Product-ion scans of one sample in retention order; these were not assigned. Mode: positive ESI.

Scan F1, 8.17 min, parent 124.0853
strong (>30%): 124.0872
weak (<5%): 83.0630

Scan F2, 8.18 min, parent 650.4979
strong (>30%): 650.4929
medium (5-30%): 292.2228 462.3640 169.0342 463.3513 336.8363 132.1016 327.1830 341.2038 168.0469 293.2207 173.1206 249.1422 267.1240 311.1833 285.8119 387.2410 647.5256

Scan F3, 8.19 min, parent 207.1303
strong (>30%): 165.1149 166.0957
medium (5-30%): 148.0860 124.0894 115.1101 125.0927

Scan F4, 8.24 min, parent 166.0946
strong (>30%): 124.0866 125.0724
medium (5-30%): 120.0878 107.0622 148.0835

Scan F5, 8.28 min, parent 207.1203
strong (>30%): 165.1118 166.0974
medium (5-30%): 148.0853 171.0278 124.0871

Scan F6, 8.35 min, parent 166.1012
strong (>30%): 166.0982
medium (5-30%): 124.0869 125.0862

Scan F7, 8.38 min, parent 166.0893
strong (>30%): 124.0886
medium (5-30%): 139.1045 125.0724 126.0811 127.0132

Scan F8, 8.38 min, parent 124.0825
strong (>30%): 97.0749

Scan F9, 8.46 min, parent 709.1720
strong (>30%): 707.1594 117.0897
medium (5-30%): 175.1403 87.0796 291.2184 374.0953 315.9496 137.0950 284.9905 449.1151 118.0885 233.1895 391.1247 165.1258 344.0121 269.1343 217.1408 581.4069

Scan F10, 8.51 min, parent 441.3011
strong (>30%): 441.3000
medium (5-30%): 275.1514 339.3098 224.0907 355.1812 439.4040 395.3271
weak (<5%): 316.1191

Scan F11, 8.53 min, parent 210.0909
strong (>30%): 168.0769 150.0637
medium (5-30%): 192.0735 152.0089 153.0550 193.0742 106.1458 152.9759
weak (<5%): 169.0647

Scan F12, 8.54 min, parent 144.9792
strong (>30%): 121.9651 144.9828 104.0459
medium (5-30%): 103.9534 103.0500 131.9583 128.0672

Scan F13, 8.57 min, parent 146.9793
strong (>30%): 146.9787 104.0443 130.0282 123.9652 87.0197
medium (5-30%): 103.0481

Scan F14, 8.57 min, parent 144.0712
strong (>30%): 121.9653 101.0711
medium (5-30%): 144.0711

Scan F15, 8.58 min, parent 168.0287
strong (>30%): 152.0066 151.0107 150.0739 125.0751 126.0678 126.0331 83.0297
medium (5-30%): 85.0388

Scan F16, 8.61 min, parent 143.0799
strong (>30%): 143.0815 101.0702 85.0405
medium (5-30%): 121.9611

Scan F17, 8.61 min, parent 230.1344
strong (>30%): 190.0969 109.1021 146.0607 181.0937

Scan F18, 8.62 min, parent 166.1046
strong (>30%): 124.0875
medium (5-30%): 125.0805 151.0105 126.0723

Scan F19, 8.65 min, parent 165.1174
strong (>30%): 124.0875 125.0709
medium (5-30%): 138.1006 153.9799 124.1132

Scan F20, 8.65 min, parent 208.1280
strong (>30%): 165.1118 208.1293
medium (5-30%): 150.0689 166.1038 167.1032 83.0622 191.1091 164.1161 165.0793 168.0722 166.8901

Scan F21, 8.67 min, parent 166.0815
strong (>30%): 124.0856
medium (5-30%): 139.0977 151.0105 82.0256 126.0838 125.0843

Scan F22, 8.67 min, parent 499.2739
strong (>30%): 499.2676 475.4008 307.1519 289.9971
medium (5-30%): 165.0598 331.1825 309.1677 171.1349 179.1003 168.0385 333.0464 435.3069 433.1995 332.1348 265.2693 330.9292 329.9805 371.0732

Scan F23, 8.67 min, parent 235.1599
strong (>30%): 86.0973 233.3728

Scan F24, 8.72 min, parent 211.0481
strong (>30%): 168.0851
medium (5-30%): 169.0834 194.0898 151.0108 151.0681 124.1223 168.1481

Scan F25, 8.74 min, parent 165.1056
strong (>30%): 124.0847
medium (5-30%): 96.0476 80.9507

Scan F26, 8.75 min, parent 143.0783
strong (>30%): 143.0807 101.0704
medium (5-30%): 121.9694

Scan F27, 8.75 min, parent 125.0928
strong (>30%): 107.0590 109.0830 85.0370

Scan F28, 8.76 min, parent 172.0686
strong (>30%): 172.0669 130.0585
weak (<5%): 112.0602

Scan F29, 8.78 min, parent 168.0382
strong (>30%): 168.0357 151.0084
medium (5-30%): 152.0066 109.0589 107.0513 125.0924 124.0910 150.0672

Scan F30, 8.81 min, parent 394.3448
strong (>30%): 394.3468
medium (5-30%): 252.1631 118.0849 251.1653 162.9060 335.2573 152.0153
weak (<5%): 150.0234 360.0607

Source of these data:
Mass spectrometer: maXis
Run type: blank
Dataset: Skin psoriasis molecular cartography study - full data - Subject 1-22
